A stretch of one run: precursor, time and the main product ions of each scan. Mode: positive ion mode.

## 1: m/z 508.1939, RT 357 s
n	mz	relative abundance
1	115.0011	9
2	136.0921	9
3	146.1136	13
4	149.0388	9
5	153.0867	10
6	159.0415	14
7	161.1380	11
8	189.0693	9
9	210.1852	32
10	226.9174	9
11	232.1696	15
12	238.0680	10
13	252.0196	9
14	281.1046	15
15	305.9069	9
16	333.3807	9
17	373.2244	9
18	376.8896	9
19	448.2201	100
20	449.2213	24
21	450.2212	39
22	451.2247	12

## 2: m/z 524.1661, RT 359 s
n	mz	relative abundance
1	226.9534	80
2	243.9378	88
3	324.1150	84
4	399.1176	100
5	445.1437	75
6	449.2005	100
7	456.4418	80
8	464.1902	84
9	475.1543	78
10	476.1699	86
11	484.1718	86
12	506.3139	75
13	506.3542	98

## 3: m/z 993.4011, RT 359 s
n	mz	relative abundance
1	448.2219	7
2	508.2440	100
3	509.2460	26
4	510.2412	30
5	511.2440	9

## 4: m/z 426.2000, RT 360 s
n	mz	relative abundance
1	129.0468	51
2	129.0672	34
3	146.9085	23
4	149.0177	21
5	156.1347	47
6	157.0373	23
7	157.1038	20
8	174.1031	22
9	175.1110	87
10	210.1833	28
11	211.0859	28
12	213.0884	24
13	217.0574	42
14	224.9671	24
15	239.0780	23
16	241.0811	22
17	271.1069	100
18	272.1127	29
19	273.1071	29
20	274.1052	33
21	287.9760	24
22	288.1320	24

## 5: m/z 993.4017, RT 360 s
n	mz	relative abundance
1	448.2218	9
2	450.2198	3
3	508.2441	100
4	509.2462	27
5	510.2417	30
6	511.2435	8

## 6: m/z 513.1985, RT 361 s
n	mz	relative abundance
1	450.2195	16
2	451.2201	10
3	509.2476	3
4	510.2422	100
5	511.2433	58

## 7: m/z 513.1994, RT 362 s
n	mz	relative abundance
1	450.2197	27
2	451.2214	20
3	510.2422	100
4	511.2442	56

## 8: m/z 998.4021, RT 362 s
n	mz	relative abundance
1	448.2217	8
2	449.2225	6
3	450.2195	11
4	508.2427	100
5	509.2451	75
6	510.2412	95
7	511.2442	30
8	512.2462	6

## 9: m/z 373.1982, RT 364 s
n	mz	relative abundance
1	133.0885	34
2	136.1200	34
3	140.1452	42
4	166.1275	41
5	176.0887	34
6	207.1651	36
7	224.9791	33
8	235.1661	33
9	237.0405	35
10	253.9251	43
11	269.1006	41
12	282.9729	50
13	287.9390	41
14	292.2163	34
15	293.2446	35
16	293.8515	41
17	305.1613	42
18	315.1706	37
19	341.2314	34
20	357.1466	41
21	371.1577	96
22	371.2767	100

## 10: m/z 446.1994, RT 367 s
n	mz	relative abundance
1	131.0847	57
2	140.9731	51
3	187.0738	53
4	190.0387	53
5	203.9179	46
6	242.9252	52
7	250.1807	47
8	261.0777	51
9	310.9097	48
10	342.2094	45
11	362.3434	46
12	370.2043	49
13	399.2203	45
14	403.1824	51
15	412.2276	87
16	414.2224	46
17	416.2494	59
18	419.1819	77
19	423.7740	70
20	443.1634	57
21	443.2388	100
22	443.2681	51

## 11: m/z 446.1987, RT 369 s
n	mz	relative abundance
1	119.0850	52
2	120.0534	48
3	146.0419	61
4	157.1039	49
5	188.0579	49
6	220.2342	52
7	222.1877	49
8	242.9347	52
9	275.1174	56
10	335.2325	52
11	352.1618	54
12	363.1889	46
13	367.1729	47
14	379.2768	47
15	399.2524	53
16	400.1595	63
17	403.3106	51
18	412.2253	100
19	413.2252	92
20	415.0609	63
21	421.2341	52
22	429.2281	47

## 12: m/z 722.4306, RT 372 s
n	mz	relative abundance
1	133.0861	61
2	147.0773	70
3	248.2081	70
4	256.9656	59
5	263.0722	77
6	291.2263	70
7	292.2365	100
8	313.1774	64
9	317.1377	66
10	317.2369	59
11	324.8424	59
12	335.2581	61
13	446.8791	89
14	467.2659	62
15	486.9604	61
16	503.2061	55
17	531.3929	55
18	551.8209	70
19	574.4022	55
20	587.0338	61
21	611.3257	75
22	650.7591	61

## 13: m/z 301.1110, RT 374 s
n	mz	relative abundance
1	153.1287	42
2	162.9757	53
3	173.1305	53
4	193.1989	100
5	201.1289	53
6	211.0733	48
7	211.1745	42
8	223.1472	48
9	223.9476	40
10	228.0703	82
11	240.9849	44
12	242.1912	45
13	245.0707	42
14	258.2724	46
15	259.0021	42
16	279.0566	60
17	283.1639	47
18	285.2240	57
19	285.2675	55
20	296.0836	47
21	299.1631	51
22	299.2050	47

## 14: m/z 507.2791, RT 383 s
n	mz	relative abundance
1	171.0664	35
2	172.0637	26
3	183.0997	23
4	199.9563	33
5	200.1083	30
6	215.0877	26
7	224.9194	36
8	230.1062	29
9	244.1181	25
10	288.9292	43
11	319.8976	25
12	350.8973	23
13	354.2528	28
14	381.1843	26
15	421.2204	100
16	428.2890	32
17	431.2140	32
18	435.1737	25
19	449.8123	36
20	503.5905	24
21	504.5244	23
22	505.3134	53

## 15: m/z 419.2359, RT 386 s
n	mz	relative abundance
1	98.0310	66
2	177.1201	68
3	187.1449	70
4	198.0697	81
5	211.0730	79
6	235.0653	100
7	256.9115	89
8	279.0582	70
9	293.1360	92
10	319.2216	74
11	330.1040	66
12	338.2382	70
13	339.1171	66
14	341.2099	60
15	353.8820	68
16	359.2095	64
17	417.1355	66
18	417.1762	70

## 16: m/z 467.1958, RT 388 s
n	mz	relative abundance
1	162.0890	4
2	250.1779	5
3	464.2356	100
4	465.2391	57

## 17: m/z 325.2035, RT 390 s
n	mz	relative abundance
1	142.1691	77
2	156.1404	59
3	185.0059	51
4	185.1765	64
5	191.1024	62
6	213.1600	64
7	214.0821	54
8	221.1096	66
9	228.1153	68
10	232.9224	54
11	236.9518	61
12	243.0281	54
13	245.1143	55
14	259.9477	70
15	280.9113	53
16	281.9162	69
17	286.3036	69
18	289.2610	54
19	303.3009	100
20	319.0797	57
21	319.2183	64
22	323.2345	64

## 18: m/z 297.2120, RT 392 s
n	mz	relative abundance
1	98.8604	8
2	109.1033	11
3	119.0809	8
4	131.0691	8
5	135.1143	9
6	137.1436	9
7	139.0777	9
8	139.1129	8
9	141.1198	7
10	155.1076	7
11	158.9604	8
12	183.1355	100
13	190.0886	9
14	211.0096	7
15	233.2249	8
16	237.1939	9
17	251.2371	26
18	274.0527	7
19	279.2345	30
20	280.2346	14
21	295.2246	8
22	295.3170	7

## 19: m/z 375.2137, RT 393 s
n	mz	relative abundance
1	69.0992	77
2	88.9590	74
3	123.0307	67
4	131.0873	79
5	165.1056	57
6	177.1334	100
7	183.1402	57
8	195.0009	64
9	195.1093	62
10	233.0195	69
11	238.0527	72
12	241.2103	62
13	301.1464	72
14	304.9040	57
15	324.8535	62
16	365.1418	61
17	372.0260	57
18	373.2400	59

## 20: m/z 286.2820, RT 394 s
n	mz	relative abundance
1	97.0994	31
2	99.0842	43
3	111.1184	32
4	125.0966	35
5	135.1281	38
6	144.1024	33
7	157.0867	34
8	165.0571	45
9	165.1594	32
10	184.1423	33
11	196.1727	32
12	208.1086	35
13	220.9350	33
14	223.2423	32
15	247.2361	53
16	265.2655	33
17	266.2550	32
18	268.3151	49
19	273.2244	35
20	283.2643	33
21	284.2986	77
22	284.3286	100

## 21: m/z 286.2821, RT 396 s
n	mz	relative abundance
1	51.9051	43
2	131.9637	39
3	140.1169	47
4	226.1597	45
5	237.1693	37
6	248.2460	37
7	259.7584	43
8	283.2241	43
9	283.9178	61
10	284.2936	100
11	284.3307	82

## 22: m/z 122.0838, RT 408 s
n	mz	relative abundance
1	45.0279	33
2	47.9476	53
3	92.0488	35
4	102.0137	32
5	107.0745	100

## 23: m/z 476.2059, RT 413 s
n	mz	relative abundance
1	120.0886	45
2	133.9833	34
3	135.0823	54
4	145.0621	47
5	152.1111	36
6	155.0557	34
7	157.0570	43
8	162.0889	70
9	163.0736	100
10	172.0875	41
11	191.1052	38
12	192.1121	34
13	229.0844	34
14	231.0983	42
15	250.1748	80
16	311.1670	36
17	372.2647	45
18	401.9580	38
19	404.3675	34
20	440.2807	34
21	444.7458	42
22	474.3530	54

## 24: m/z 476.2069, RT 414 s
n	mz	relative abundance
1	117.0700	38
2	146.0947	23
3	162.0890	38
4	163.0748	61
5	165.1239	22
6	180.1046	23
7	191.1061	53
8	199.0521	22
9	231.1010	34
10	232.1051	23
11	232.1671	28
12	250.1765	100
13	251.1823	91
14	297.1293	22
15	319.2331	25
16	340.2256	22
17	357.9376	22
18	372.2525	44
19	396.2469	34
20	419.2039	22
21	431.2235	22
22	473.3425	32

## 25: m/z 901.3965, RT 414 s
n	mz	relative abundance
1	426.2604	4
2	462.2376	100
3	463.2432	29
4	464.2357	33
5	465.2360	9

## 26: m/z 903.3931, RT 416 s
n	mz	relative abundance
1	226.9509	3
2	462.2372	100
3	463.2393	35
4	464.2363	42
5	465.2349	10
6	466.2456	3

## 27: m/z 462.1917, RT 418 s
n	mz	relative abundance
1	125.0100	75
2	147.0946	98
3	162.0086	82
4	162.0903	77
5	173.0993	70
6	176.0389	79
7	191.1027	81
8	210.1156	70
9	243.0906	79
10	250.1854	68
11	255.0845	90
12	282.1138	88
13	292.9113	81
14	316.7950	100
15	321.7661	90
16	329.1871	81
17	340.2183	81
18	394.2115	91
19	395.0300	93
20	396.2413	74
21	429.3408	77
22	444.2257	91

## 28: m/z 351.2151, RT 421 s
n	mz	relative abundance
1	115.0761	22
2	139.9148	17
3	187.1073	21
4	201.1829	19
5	205.1598	16
6	232.9381	16
7	244.0722	23
8	265.1472	18
9	265.9634	18
10	272.1644	17
11	273.2895	18
12	275.8848	18
13	276.8972	21
14	292.8741	21
15	309.2066	44
16	310.2020	20
17	319.3115	24
18	331.1870	19
19	333.2437	24
20	334.3126	18
21	349.1845	100
22	349.2611	11

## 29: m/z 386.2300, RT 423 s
n	mz	relative abundance
1	61.0491	37
2	118.0627	34
3	121.0666	36
4	129.9872	32
5	132.0761	32
6	133.0729	36
7	134.0549	31
8	135.0799	33
9	148.0773	64
10	150.0915	100
11	171.0763	32
12	183.1111	34
13	190.0894	38
14	199.0519	32
15	202.0929	42
16	215.1789	32
17	232.1310	32
18	242.1175	38
19	258.1497	59
20	309.2032	97
21	333.2220	34
22	356.2656	33

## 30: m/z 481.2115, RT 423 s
n	mz	relative abundance
1	163.0726	4
2	164.0758	4
3	278.2083	5
4	279.2105	3
5	408.2458	4
6	410.2622	4
7	478.2516	100
8	479.2542	66

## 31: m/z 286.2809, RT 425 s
n	mz	relative abundance
1	110.1036	31
2	111.1174	31
3	128.0613	24
4	142.1624	25
5	142.9656	21
6	144.1052	23
7	156.0786	27
8	178.8891	24
9	188.0069	24
10	197.0914	28
11	209.1124	29
12	216.8813	23
13	220.9032	29
14	223.1865	23
15	226.1814	25
16	235.2554	28
17	253.2010	28
18	262.1446	21
19	283.2652	24
20	284.1803	22
21	284.2951	21
22	284.3339	100

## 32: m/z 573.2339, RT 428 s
n	mz	relative abundance
1	129.0543	100
2	151.1533	40
3	250.1760	43
4	263.1155	49
5	267.1921	54
6	268.9613	55
7	288.9237	49
8	311.2485	40
9	377.4673	43
10	386.1692	61
11	400.9264	43
12	418.8871	56
13	435.0345	59
14	436.8918	42
15	482.2143	44
16	485.3615	44
17	494.9043	47
18	506.2938	40
19	544.9221	40
20	567.3633	40
21	570.3274	86
22	571.3198	57

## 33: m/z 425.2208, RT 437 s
n	mz	relative abundance
1	113.9735	27
2	160.0876	24
3	199.1510	41
4	201.0568	24
5	220.9336	23
6	223.0715	28
7	227.2010	31
8	237.0913	23
9	281.1735	61
10	288.9202	59
11	354.2330	26
12	385.1727	30
13	389.7654	24
14	392.2998	27
15	415.0239	30
16	422.2881	25
17	422.3167	28
18	423.2319	19
19	423.2701	27
20	425.2177	100

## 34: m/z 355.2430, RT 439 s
n	mz	relative abundance
1	109.0999	67
2	162.9684	71
3	165.0352	73
4	222.9377	100
5	271.0910	95
6	275.1989	76
7	279.1715	64
8	285.9589	64
9	288.9206	84
10	295.1754	80
11	314.2832	64
12	331.2991	78
13	353.2299	69
14	353.3646	64

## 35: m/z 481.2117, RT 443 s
n	mz	relative abundance
1	111.1213	8
2	131.0450	7
3	148.0797	7
4	150.0914	7
5	174.0547	7
6	190.0845	7
7	202.0627	9
8	325.2112	7
9	343.2331	7
10	346.2260	7
11	350.1883	6
12	358.1768	7
13	366.2135	7
14	386.2689	7
15	401.1190	8
16	422.2677	6
17	463.3206	7
18	463.8005	8
19	464.1477	7
20	466.4830	7
21	478.2493	100
22	479.2524	95

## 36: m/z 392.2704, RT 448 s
n	mz	relative abundance
1	109.0500	16
2	136.0695	16
3	137.0793	23
4	149.0205	34
5	157.0379	16
6	171.0380	20
7	171.1395	18
8	178.1181	16
9	207.1666	17
10	220.1648	16
11	221.1737	100
12	222.1760	28
13	223.1860	18
14	236.1653	19
15	238.1736	16
16	251.1787	21
17	309.1815	16
18	311.8888	17
19	330.6999	16
20	353.1813	17
21	374.2992	60
22	375.3004	24

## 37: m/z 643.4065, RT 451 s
n	mz	relative abundance
1	228.2074	33
2	238.1378	30
3	271.0555	34
4	341.1799	100
5	342.1836	26
6	374.3057	28
7	389.1181	30
8	447.3843	31
9	491.1330	26
10	533.8278	31
11	584.7179	32
12	589.3467	27
13	639.4044	22
14	640.4070	59
15	640.8986	28
16	641.4031	24

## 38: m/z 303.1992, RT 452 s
n	mz	relative abundance
1	141.0667	41
2	145.0990	85
3	147.1176	80
4	151.1539	43
5	153.0878	44
6	159.1177	49
7	161.1286	59
8	166.0340	41
9	173.1319	91
10	175.1145	41
11	189.1657	100
12	193.1222	46
13	194.1282	42
14	209.1509	49
15	219.1351	53
16	223.1685	42
17	233.1971	49
18	252.2746	46
19	285.2186	71
20	287.2664	43
21	300.9615	43
22	301.1294	88

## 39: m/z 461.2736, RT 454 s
n	mz	relative abundance
1	97.1002	69
2	107.0848	62
3	136.9770	72
4	155.0668	60
5	158.9643	72
6	173.0456	75
7	195.0027	57
8	253.1099	59
9	262.1815	68
10	288.9251	71
11	289.0739	65
12	301.2068	59
13	319.1713	68
14	320.1747	72
15	380.1610	59
16	382.1697	60
17	384.1447	60
18	385.1985	63
19	405.2634	100
20	418.1441	68
21	427.3421	65
22	458.2506	60

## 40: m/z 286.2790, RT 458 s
n	mz	relative abundance
1	48.9147	51
2	116.1084	49
3	117.0905	52
4	124.0784	54
5	141.0765	70
6	144.1016	63
7	182.0988	58
8	216.9240	73
9	227.0970	57
10	244.0525	63
11	253.1231	54
12	265.1485	58
13	269.3027	57
14	270.2048	56
15	271.2297	68
16	284.2094	47
17	284.2939	52
18	284.3301	100

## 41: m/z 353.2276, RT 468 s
n	mz	relative abundance
1	111.0440	79
2	121.1015	90
3	214.9148	83
4	216.9267	98
5	222.9176	98
6	278.2508	100
7	285.8958	85
8	288.9119	79
9	292.2738	85
10	325.1187	79
11	332.2515	75
12	351.2530	98
13	351.2850	81

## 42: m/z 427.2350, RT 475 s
n	mz	relative abundance
1	135.0995	37
2	144.9868	64
3	148.1162	51
4	156.0028	32
5	220.9377	41
6	226.9511	100
7	239.1466	41
8	240.1540	36
9	288.9230	40
10	293.1729	37
11	299.1926	33
12	311.9181	57
13	326.9120	35
14	342.6815	46
15	355.2838	34
16	375.2036	38
17	382.3338	48
18	382.8398	45
19	389.3034	34
20	413.3082	43
21	423.2880	51
22	423.3822	35

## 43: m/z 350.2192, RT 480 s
n	mz	relative abundance
1	95.0872	49
2	111.1133	41
3	130.9953	49
4	139.1473	45
5	160.0177	38
6	188.1257	40
7	218.1774	63
8	221.2244	54
9	231.1394	40
10	234.1597	45
11	239.2379	36
12	240.2377	41
13	246.9899	43
14	257.2527	61
15	303.1967	39
16	311.1735	36
17	313.2042	72
18	313.2784	100
19	314.2215	47
20	314.2739	40
21	316.7342	47
22	331.2859	78

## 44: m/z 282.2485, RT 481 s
n	mz	relative abundance
1	97.1024	25
2	116.9677	28
3	128.1118	29
4	135.1142	65
5	139.1067	25
6	139.1496	27
7	149.1304	26
8	163.1487	27
9	165.1651	27
10	184.9510	28
11	196.1748	25
12	198.1840	29
13	199.0366	28
14	223.9410	27
15	225.0592	25
16	226.2244	29
17	241.1728	30
18	241.2171	36
19	247.2402	64
20	250.1556	34
21	265.2525	100
22	266.2578	68

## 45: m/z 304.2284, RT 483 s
n	mz	relative abundance
1	59.8935	72
2	107.9657	67
3	119.0819	58
4	151.0048	58
5	176.0269	69
6	207.1756	75
7	234.8296	61
8	257.0032	81
9	271.0685	56
10	272.6961	100
11	275.1169	64
12	276.1243	84
13	278.0392	66
14	302.1414	69

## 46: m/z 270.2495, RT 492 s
n	mz	relative abundance
1	91.0118	51
2	94.0709	73
3	99.0077	54
4	102.0907	57
5	117.9553	56
6	123.1157	100
7	128.9486	62
8	144.1323	43
9	147.1173	49
10	151.1050	52
11	160.1331	73
12	180.9481	63
13	195.1305	56
14	207.1698	43
15	212.9730	54
16	215.1480	52
17	225.2319	48
18	242.9277	53
19	251.2421	54

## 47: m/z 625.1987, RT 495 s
n	mz	relative abundance
1	228.2316	34
2	392.1940	30
3	424.8900	35
4	436.2372	31
5	448.2521	34
6	451.2115	72
7	451.2740	32
8	465.2229	49
9	466.2444	100
10	491.7376	33
11	493.2010	30
12	504.2655	33
13	504.4666	31
14	521.2576	47
15	523.2424	45
16	537.2495	31
17	538.2555	51
18	539.2514	38
19	564.4216	31
20	565.2498	99
21	596.2126	34
22	623.3901	57

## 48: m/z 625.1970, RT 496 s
n	mz	relative abundance
1	173.0719	45
2	226.9487	100
3	305.1817	37
4	313.1843	54
5	313.2759	43
6	356.9084	59
7	379.2888	40
8	452.2132	41
9	465.2299	59
10	466.1274	44
11	466.2313	83
12	491.9409	37
13	493.2628	49
14	504.2497	46
15	521.2540	49
16	523.2244	86
17	538.2511	94
18	549.2401	39
19	554.1808	41
20	565.2480	73
21	566.3194	41
22	623.3785	97

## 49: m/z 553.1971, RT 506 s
n	mz	relative abundance
1	119.0818	14
2	132.0059	13
3	147.0810	13
4	158.9606	16
5	171.0589	13
6	183.1066	14
7	195.1220	14
8	257.9034	16
9	265.9616	17
10	366.9338	13
11	405.1749	17
12	425.2051	16
13	427.2347	14
14	447.7460	14
15	447.9186	16
16	449.1831	20
17	451.2606	16
18	485.3238	17
19	512.9852	15
20	537.3920	15
21	551.2968	21
22	551.3523	100

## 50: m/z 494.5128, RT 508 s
n	mz	relative abundance
1	147.0809	86
2	158.9741	69
3	163.1438	61
4	193.1173	61
5	197.1202	58
6	226.9462	58
7	270.3190	66
8	288.8739	58
9	288.9119	100
10	337.1438	59
11	354.1844	68
12	357.9207	56
13	405.2588	56
14	409.9314	59
15	419.0921	51
16	421.2378	58
17	434.8118	61
18	463.2734	63
19	471.2661	58
20	491.2903	92
21	491.3326	61
22	492.7433	54

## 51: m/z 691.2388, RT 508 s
n	mz	relative abundance
1	140.9578	38
2	158.9666	100
3	181.0201	39
4	189.0898	61
5	218.9179	46
6	226.9522	66
7	257.0986	52
8	271.0780	45
9	299.1962	37
10	380.1721	44
11	427.8435	44
12	442.0999	40
13	486.8768	38
14	536.1054	43
15	553.2527	50
16	567.3367	48
17	585.2513	59
18	615.2785	46
19	622.2386	43
20	640.3839	43
21	675.3504	45
22	689.4958	39

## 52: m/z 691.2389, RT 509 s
n	mz	relative abundance
1	158.9666	49
2	164.0703	47
3	187.0702	55
4	189.1610	53
5	226.9536	100
6	241.0917	46
7	270.7701	43
8	288.9213	54
9	351.1349	45
10	372.9161	46
11	373.2736	52
12	399.1367	78
13	430.9364	46
14	431.9202	45
15	439.2050	59
16	487.9093	43
17	507.2408	46
18	543.5497	61
19	555.8580	46
20	601.7916	54
21	689.3392	44
22	689.4000	52

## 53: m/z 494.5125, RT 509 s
n	mz	relative abundance
1	137.1306	51
2	190.9030	47
3	206.0397	54
4	220.9337	54
5	226.9522	51
6	285.2494	61
7	288.9187	55
8	289.9268	51
9	326.0587	49
10	351.1386	59
11	383.8517	53
12	444.6519	62
13	491.3264	100

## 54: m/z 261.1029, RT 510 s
n	mz	relative abundance
1	130.0876	55
2	133.9265	53
3	139.0411	77
4	174.1019	71
5	175.1301	56
6	184.9882	55
7	198.1413	80
8	219.9556	68
9	243.1818	61
10	259.1212	76
11	259.1565	45
12	259.2793	100

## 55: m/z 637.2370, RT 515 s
n	mz	relative abundance
1	147.1156	12
2	151.0137	5
3	161.1320	6
4	163.0186	5
5	175.0130	7
6	189.1624	7
7	227.0434	7
8	239.0470	14
9	295.1057	6
10	337.0244	100
11	338.0257	9
12	351.1677	5
13	393.0848	67
14	394.0899	16
15	469.1165	25
16	470.1194	6
17	525.1788	55
18	526.1848	9
19	527.1779	6
20	581.2395	80
21	582.2477	27
22	583.2448	8

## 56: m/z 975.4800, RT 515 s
n	mz	relative abundance
1	337.1103	3
2	339.2850	16
3	339.9930	3
4	340.2886	4
5	341.1756	4
6	341.2639	3
7	442.2637	4
8	453.0636	3
9	581.2644	3
10	659.2880	100
11	659.7976	7
12	660.2873	38
13	661.2918	7
14	662.2996	5
15	677.2988	3
16	728.2925	3
17	770.8372	3
18	781.8215	3
19	797.8056	3
20	929.2610	3

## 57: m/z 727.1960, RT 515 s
n	mz	relative abundance
1	147.1149	8
2	159.9695	8
3	284.9405	8
4	337.0309	8
5	339.2865	13
6	349.2881	10
7	391.1660	17
8	415.2799	8
9	469.9327	11
10	551.3074	8
11	570.9028	10
12	592.3433	8
13	659.1178	8
14	659.2865	100
15	660.2921	29
16	661.2925	12
17	674.2760	10
18	686.9333	8
19	710.7590	8
20	724.2776	9
21	725.0597	9
22	725.4980	8

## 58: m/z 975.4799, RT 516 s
n	mz	relative abundance
1	339.2850	18
2	659.2866	100
3	660.2885	39
4	661.2925	8

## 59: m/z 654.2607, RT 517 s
n	mz	relative abundance
1	147.1178	8
2	226.9539	4
3	239.0492	5
4	335.2323	4
5	336.2716	3
6	337.0246	20
7	338.0283	5
8	339.2866	100
9	340.2878	29
10	341.2897	4
11	393.0847	21
12	394.0779	4
13	469.1177	7
14	525.1797	20
15	526.1760	10
16	581.2424	43
17	582.2416	15
18	621.6837	4
19	635.2864	3
20	637.3055	86
21	638.3082	19
22	639.3084	7

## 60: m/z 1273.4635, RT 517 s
n	mz	relative abundance
1	339.2853	7
2	362.9196	14
3	394.0920	9
4	431.9291	7
5	525.1752	8
6	546.3518	8
7	580.2033	8
8	581.2443	50
9	582.2447	13
10	584.2369	8
11	635.2134	8
12	635.3939	8
13	637.3047	100
14	637.3904	7
15	637.4423	7
16	638.3076	36
17	639.3123	16
18	641.3371	8
19	654.8741	7
20	659.2831	8
21	661.2964	11
22	1069.6630	8

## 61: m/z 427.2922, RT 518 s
n	mz	relative abundance
1	90.9471	21
2	129.9855	21
3	158.9669	25
4	161.0914	21
5	226.9487	100
6	251.0905	24
7	268.1730	25
8	288.9171	38
9	292.9164	22
10	296.2946	23
11	298.0992	30
12	361.1055	25
13	377.1322	25
14	383.2203	23
15	385.2722	24
16	387.1455	26
17	388.1133	26
18	395.2419	21
19	400.9796	28
20	410.3345	23
21	425.2870	24
22	425.3629	22

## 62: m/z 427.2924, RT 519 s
n	mz	relative abundance
1	90.9813	27
2	169.1174	27
3	200.9947	34
4	226.9484	100
5	242.9429	31
6	265.1539	31
7	284.1880	31
8	288.9245	29
9	301.1579	34
10	312.2965	31
11	323.9884	43
12	324.3252	28
13	333.2451	26
14	343.0228	33
15	357.0815	31
16	362.9265	33
17	397.3295	31
18	425.3022	31
19	425.3689	33
20	425.4346	31
21	427.2865	25

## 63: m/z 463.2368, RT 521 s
n	mz	relative abundance
1	188.0679	68
2	218.0299	41
3	227.1924	46
4	239.2384	67
5	301.8530	48
6	338.8821	40
7	351.7845	49
8	404.2504	48
9	419.8345	42
10	461.2417	41
11	461.3039	100
12	463.2358	30

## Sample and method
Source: Cyanobacteria
Acquired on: maXis
Preparation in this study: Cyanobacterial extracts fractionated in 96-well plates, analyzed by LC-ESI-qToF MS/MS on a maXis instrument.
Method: LC-ESI-qToF MS/MS, maXis
Study: Cyanobacteria
